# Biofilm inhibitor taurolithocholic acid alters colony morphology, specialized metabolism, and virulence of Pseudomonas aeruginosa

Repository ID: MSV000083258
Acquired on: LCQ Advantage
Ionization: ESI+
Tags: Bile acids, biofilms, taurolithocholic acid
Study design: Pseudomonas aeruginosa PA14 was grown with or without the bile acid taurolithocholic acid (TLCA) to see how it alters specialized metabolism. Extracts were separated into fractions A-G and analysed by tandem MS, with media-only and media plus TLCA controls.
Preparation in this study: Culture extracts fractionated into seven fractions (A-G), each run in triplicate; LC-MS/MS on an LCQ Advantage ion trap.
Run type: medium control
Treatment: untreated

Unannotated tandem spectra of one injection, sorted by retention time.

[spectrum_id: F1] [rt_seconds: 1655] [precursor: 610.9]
M/Z       height
238.6     5
284.6     10
297.8     7
354.8     100
355.8     29
386.4     25
414.9     4
498.4     6
576.8     6
$$$$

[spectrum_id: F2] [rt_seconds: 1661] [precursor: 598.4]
M/Z       height
298.2     11
299.1     15
305.8     20
354.6     27
361.6     23
362.3     27
410.5     9
417.5     25
418.3     47
466.6     9
467.9     10
485.2     23
485.9     14
498.4     11
541.5     100
542.2     31
578.9     14
580.0     13
$$$$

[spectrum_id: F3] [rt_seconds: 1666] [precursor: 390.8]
M/Z       height
148.9     100
162.9     4
166.7     57
180.6     6
259.8     6
260.5     14
278.6     72
$$$$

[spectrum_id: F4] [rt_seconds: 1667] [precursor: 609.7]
M/Z       height
238.6     10
267.1     10
268.7     18
284.9     4
298.4     47
354.7     100
370.5     9
372.4     20
386.2     9
393.1     24
398.5     6
430.1     17
431.9     5
452.7     13
511.9     13
553.0     40
576.8     7
610.1     41
$$$$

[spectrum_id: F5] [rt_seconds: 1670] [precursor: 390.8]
M/Z       height
148.9     100
165.8     4
166.6     52
259.7     7
260.5     11
278.7     65
$$$$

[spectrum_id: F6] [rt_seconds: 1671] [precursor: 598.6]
M/Z       height
299.0     9
305.6     8
306.2     9
354.7     15
355.5     4
361.9     22
362.8     7
410.6     9
411.5     6
417.4     12
418.2     26
484.8     7
485.6     22
541.7     100
542.6     6
578.8     8
580.1     9
581.0     7
$$$$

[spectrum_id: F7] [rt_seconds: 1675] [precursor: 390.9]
M/Z       height
148.9     100
166.6     59
260.3     24
278.6     81
$$$$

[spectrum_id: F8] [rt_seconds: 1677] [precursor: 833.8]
M/Z       height
266.9     15
268.8     12
281.9     14
282.7     9
284.7     20
285.7     16
298.5     43
299.4     16
354.8     100
355.7     76
356.8     12
358.4     17
386.6     23
428.7     20
429.6     11
502.7     18
503.7     29
577.4     11
$$$$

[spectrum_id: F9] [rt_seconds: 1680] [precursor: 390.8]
M/Z       height
148.9     100
162.9     5
166.7     56
180.6     6
260.3     15
278.6     69
$$$$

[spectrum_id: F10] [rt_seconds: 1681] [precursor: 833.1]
M/Z       height
266.9     9
268.9     6
280.9     11
284.7     21
285.6     6
298.5     39
299.4     6
312.4     11
354.7     100
355.7     21
358.5     9
372.3     8
386.4     15
428.7     22
502.7     27
503.6     5
576.6     9
814.6     7
$$$$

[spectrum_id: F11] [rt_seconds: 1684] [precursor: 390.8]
M/Z       height
112.4     4
148.9     100
166.6     58
180.6     5
259.9     10
260.5     12
277.9     4
278.7     78
$$$$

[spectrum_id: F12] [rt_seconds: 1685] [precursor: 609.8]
M/Z       height
238.7     13
266.9     14
268.6     10
280.7     7
284.5     45
296.7     8
298.6     10
354.8     100
386.4     42
398.0     7
414.7     25
483.9     14
508.1     5
553.1     13
554.4     22
$$$$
